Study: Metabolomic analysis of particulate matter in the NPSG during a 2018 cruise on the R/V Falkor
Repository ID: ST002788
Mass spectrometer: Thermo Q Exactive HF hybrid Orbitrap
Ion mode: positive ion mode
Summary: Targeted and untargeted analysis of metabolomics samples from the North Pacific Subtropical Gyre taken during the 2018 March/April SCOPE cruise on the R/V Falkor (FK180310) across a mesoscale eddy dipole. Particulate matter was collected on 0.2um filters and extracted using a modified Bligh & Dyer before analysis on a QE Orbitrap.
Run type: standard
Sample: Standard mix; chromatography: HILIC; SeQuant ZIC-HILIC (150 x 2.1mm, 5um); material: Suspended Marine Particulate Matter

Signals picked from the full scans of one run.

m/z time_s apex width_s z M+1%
434.187 112 8.5e4 13 - -
273.103 112 8.4e4 7 - -
151.097 112 6.7e4 10 - -
101.024 113 2.4e5 6 - -
219.123 114 1.8e5 7 - -
88.048 114 1.2e5 28 - -
300.202 115 3.3e5 7 - -
338.181 115 3.3e5 7 - -
336.165 115 3.1e5 18 - -
297.094 115 2.4e5 18 - -
283.175 115 2.1e5 6 - -
259.117 115 1.5e5 8 - -
344.281 115 8.9e4 12 - -
360.201 115 7.3e4 112 - -
192.113 115 6.8e4 8 - -
273.170 115 6.8e4 6 - -
427.155 115 6.6e4 8 - -
93.041 115 6.3e4 17 - -
241.107 116 2.6e5 33 - -
380.325 116 1.4e5 18 - -
345.288 116 1.3e5 16 - -
172.105 116 8.4e4 10 - -
207.138 116 7.7e4 117 - -
140.079 116 6.0e4 5 - -
226.180 117 3.6e5 11 - -
244.191 117 2.6e5 9 - -
169.122 117 1.2e5 127 - -
143.107 117 1.0e5 35 - -
107.050 117 8.4e4 82 - -
279.171 117 8.1e4 11 - -
153.127 117 7.9e4 117 - -
341.158 117 6.7e4 5 - -
201.076 117 6.4e4 9 - -
192.159 118 1.3e5 9 - -
259.154 118 6.3e4 6 - -
176.071 119 3.6e5 10 - -
554.166 119 1.7e5 8 - -
280.175 119 1.7e5 32 - -
179.143 119 8.5e4 161 - -
343.174 119 6.2e4 18 - -
